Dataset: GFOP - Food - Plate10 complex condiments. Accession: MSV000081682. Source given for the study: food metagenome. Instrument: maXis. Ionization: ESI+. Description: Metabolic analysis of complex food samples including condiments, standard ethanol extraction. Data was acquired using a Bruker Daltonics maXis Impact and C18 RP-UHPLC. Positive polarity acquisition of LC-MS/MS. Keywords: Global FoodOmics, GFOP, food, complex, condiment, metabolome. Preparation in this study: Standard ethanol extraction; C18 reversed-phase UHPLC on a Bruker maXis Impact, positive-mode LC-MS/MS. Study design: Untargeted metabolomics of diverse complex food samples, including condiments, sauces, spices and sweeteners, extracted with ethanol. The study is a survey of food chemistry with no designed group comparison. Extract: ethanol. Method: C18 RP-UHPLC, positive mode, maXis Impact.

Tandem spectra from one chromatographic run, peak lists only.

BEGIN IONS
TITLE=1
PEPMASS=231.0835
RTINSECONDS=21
142.0855 100
229.1531 68
231.0832 34
70.0655 13
114.0532 7
143.0925 7
170.0789 6
96.0763 4
END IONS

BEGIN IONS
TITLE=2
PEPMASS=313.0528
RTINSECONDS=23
178.9923 100
313.0531 25
153.0166 16
157.0108 10
118.9715 10
132.9859 8
179.9962 5
136.0613 3
160.9807 3
127.0356 3
197.0432 3
85.0297 2
121.0166 2
149.0611 2
311.0728 2
296.0733 2
97.0269 2
END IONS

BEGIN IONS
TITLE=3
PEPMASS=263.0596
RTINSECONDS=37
114.0066 100
140.0044 86
126.0071 39
154.0210 33
182.0320 25
208.9955 24
190.9854 22
149.0092 22
100.0091 20
168.0182 17
105.0016 17
177.0081 16
128.0217 15
227.0102 14
237.0256 13
158.9978 11
144.9815 10
91.0045 10
117.0002 10
172.9750 10
131.0033 8
219.0180 7
END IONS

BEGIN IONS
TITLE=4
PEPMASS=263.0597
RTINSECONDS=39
114.0069 100
140.0043 51
154.0195 29
208.9948 27
126.0066 26
168.0181 22
182.0340 21
100.0094 20
149.0085 20
128.0227 19
177.0076 17
91.0040 16
190.9851 15
105.0023 14
163.0071 13
172.9752 12
123.0137 11
158.9959 11
237.0263 11
128.9846 10
227.0073 9
119.0007 8
END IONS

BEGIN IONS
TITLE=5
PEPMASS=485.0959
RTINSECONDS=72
153.0168 100
154.0206 12
171.0285 11
127.0379 4
158.0829 4
155.0222 4
END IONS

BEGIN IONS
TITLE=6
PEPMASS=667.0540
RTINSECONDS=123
622.0292 100
623.0317 17
345.0197 12
540.0061 4
153.0172 4
624.0314 3
477.9888 2
558.0205 2
END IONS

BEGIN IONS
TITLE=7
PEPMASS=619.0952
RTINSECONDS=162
540.0068 100
153.0184 38
477.9897 34
558.0172 32
475.9951 21
455.9863 17
393.9719 15
415.9742 12
413.9767 10
541.0090 7
331.9543 7
351.9587 7
457.9810 5
289.9398 4
333.9511 4
353.9505 4
154.0226 4
411.9850 4
373.9659 3
602.0199 3
311.9473 3
274.9290 3
END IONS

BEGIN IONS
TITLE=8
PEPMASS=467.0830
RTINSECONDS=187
153.0179 100
243.0659 40
271.0634 25
465.0981 14
154.0198 11
97.0269 5
245.0424 5
136.0399 5
127.0366 5
END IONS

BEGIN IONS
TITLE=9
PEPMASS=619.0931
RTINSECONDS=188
153.0181 100
540.0061 38
477.9883 16
558.0176 13
475.9938 8
154.0211 7
455.9883 7
393.9708 6
415.9727 5
413.9764 5
331.9535 4
541.0062 3
457.9794 3
289.9422 3
351.9576 3
END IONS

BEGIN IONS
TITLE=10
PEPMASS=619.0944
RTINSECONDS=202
540.0060 100
153.0179 58
558.0169 44
477.9872 38
475.9942 22
393.9694 18
455.9891 17
415.9724 14
413.9789 12
331.9532 11
289.9424 8
351.9623 8
541.0067 6
154.0212 6
291.9408 5
457.9785 5
395.9663 4
287.9442 4
602.0204 4
478.9938 4
269.9383 4
329.9601 4
END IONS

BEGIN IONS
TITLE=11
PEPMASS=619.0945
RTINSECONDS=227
153.0179 100
540.0062 32
303.0135 17
477.9890 12
558.0168 11
154.0219 9
475.9923 7
393.9722 6
455.9889 6
413.9761 6
415.9747 5
351.9619 3
331.9567 3
541.0111 2
289.9404 2
304.0157 2
457.9884 2
END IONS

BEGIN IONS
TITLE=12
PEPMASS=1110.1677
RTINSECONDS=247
153.0180 100
305.0294 31
923.1160 12
279.0507 7
154.0211 7
924.1210 6
306.0312 5
261.0392 4
771.1081 4
945.1000 3
431.0606 3
925.1210 2
793.0810 2
471.0525 2
END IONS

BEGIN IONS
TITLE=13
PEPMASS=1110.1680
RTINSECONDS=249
153.0179 100
305.0290 29
923.1166 13
154.0208 8
279.0490 8
924.1205 6
261.0389 4
945.0971 4
306.0323 4
771.1043 4
431.0627 3
793.0894 2
233.0441 2
END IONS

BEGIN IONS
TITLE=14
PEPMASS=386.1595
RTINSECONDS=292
201.1146 100
216.1383 50
202.1198 29
188.1052 9
217.1429 8
173.0826 7
186.0913 5
174.0902 4
172.0751 4
157.0904 3
203.1228 3
145.0860 2
END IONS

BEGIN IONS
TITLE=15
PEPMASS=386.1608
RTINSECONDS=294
201.1145 100
216.1376 48
202.1205 25
217.1426 11
188.1062 10
173.0833 7
186.0902 5
172.0744 5
145.0886 4
203.1231 3
174.0895 2
END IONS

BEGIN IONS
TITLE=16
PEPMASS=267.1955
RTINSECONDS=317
176.1427 100
146.0982 19
162.1261 14
161.1209 10
109.0993 8
177.1479 7
149.1143 5
END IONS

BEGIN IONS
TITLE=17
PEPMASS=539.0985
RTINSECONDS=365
539.0964 100
184.0734 23
323.2223 6
147.0448 6
341.2323 5
270.0533 3
153.0175 3
END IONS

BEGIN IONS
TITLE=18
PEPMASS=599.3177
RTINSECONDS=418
339.2882 100
340.2941 32
155.0073 15
137.1357 6
265.2495 6
341.3000 5
173.0185 5
END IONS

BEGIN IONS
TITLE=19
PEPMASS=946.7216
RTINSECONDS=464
437.3417 100
455.3521 51
438.3452 29
456.3562 15
247.1700 12
235.1687 10
201.1636 10
203.1792 10
189.1641 6
439.3486 6
215.1794 5
275.1995 5
221.1527 4
187.1477 4
419.3330 4
473.3640 4
409.3482 3
161.1323 3
261.1839 3
219.1741 3
233.1527 2
457.3590 2
END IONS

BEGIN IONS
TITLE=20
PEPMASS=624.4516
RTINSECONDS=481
622.0289 100
624.4553 11
540.0062 10
477.9883 3
558.0139 3
335.2196 3
353.2311 2
475.9929 2
END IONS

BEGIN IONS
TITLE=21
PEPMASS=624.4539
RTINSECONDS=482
622.0292 100
540.0058 10
477.9899 4
558.0176 3
475.9944 3
624.4525 3
END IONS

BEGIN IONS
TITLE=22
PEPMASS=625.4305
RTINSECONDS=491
622.0292 100
623.0327 23
540.0062 13
427.3566 9
399.3639 5
477.9904 4
558.0181 4
381.3521 4
428.3600 3
409.3472 3
541.0088 3
475.9933 2
393.9710 2
413.9770 2
455.9853 2
END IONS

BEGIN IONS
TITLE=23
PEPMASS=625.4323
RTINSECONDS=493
622.0296 100
623.0334 24
540.0071 11
477.9913 4
558.0155 4
393.9712 3
475.9937 3
541.0079 2
427.3565 2
END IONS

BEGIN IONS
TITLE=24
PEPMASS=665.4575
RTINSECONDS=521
665.4587 100
622.0280 61
353.2306 18
623.0364 8
335.2192 7
354.2331 6
295.2235 5
296.2298 4
END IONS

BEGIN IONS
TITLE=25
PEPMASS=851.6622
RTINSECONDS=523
851.6580 100
488.4200 8
506.4290 4
235.2048 4
505.4256 4
563.4301 3
184.0712 3
253.2163 3
236.2124 3
135.1155 2
524.4472 2
523.4420 2
576.5045 2
525.4390 2
796.6526 2
311.2162 2
575.4951 2
END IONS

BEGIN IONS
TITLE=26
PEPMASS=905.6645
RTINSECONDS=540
137.0955 100
453.3371 60
454.3406 21
323.2347 17
341.2471 13
113.0957 12
435.3242 12
138.0993 11
295.2401 4
267.2089 4
305.2249 4
237.1812 3
155.1038 3
342.2482 3
455.3413 3
105.0710 3
235.1666 3
337.2561 3
145.0980 2
325.2534 2
367.2610 2
417.3087 2
END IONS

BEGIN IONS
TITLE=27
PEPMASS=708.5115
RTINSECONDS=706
607.3908 100
663.4556 95
551.3303 88
495.2655 66
608.3973 50
552.3337 43
664.4584 43
496.2699 25
439.2062 13
609.3996 9
665.4598 8
553.3339 6
497.2714 4
610.4102 3
440.2109 3
END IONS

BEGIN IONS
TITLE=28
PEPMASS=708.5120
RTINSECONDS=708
607.3928 100
551.3277 80
663.4534 79
495.2672 68
664.4583 50
608.3940 49
552.3354 33
496.2713 21
665.4631 13
439.2047 11
609.3942 11
553.3362 7
497.2667 5
440.2159 4
708.5023 3
608.3314 3
END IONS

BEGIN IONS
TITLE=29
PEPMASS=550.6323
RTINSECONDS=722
550.6321 100
END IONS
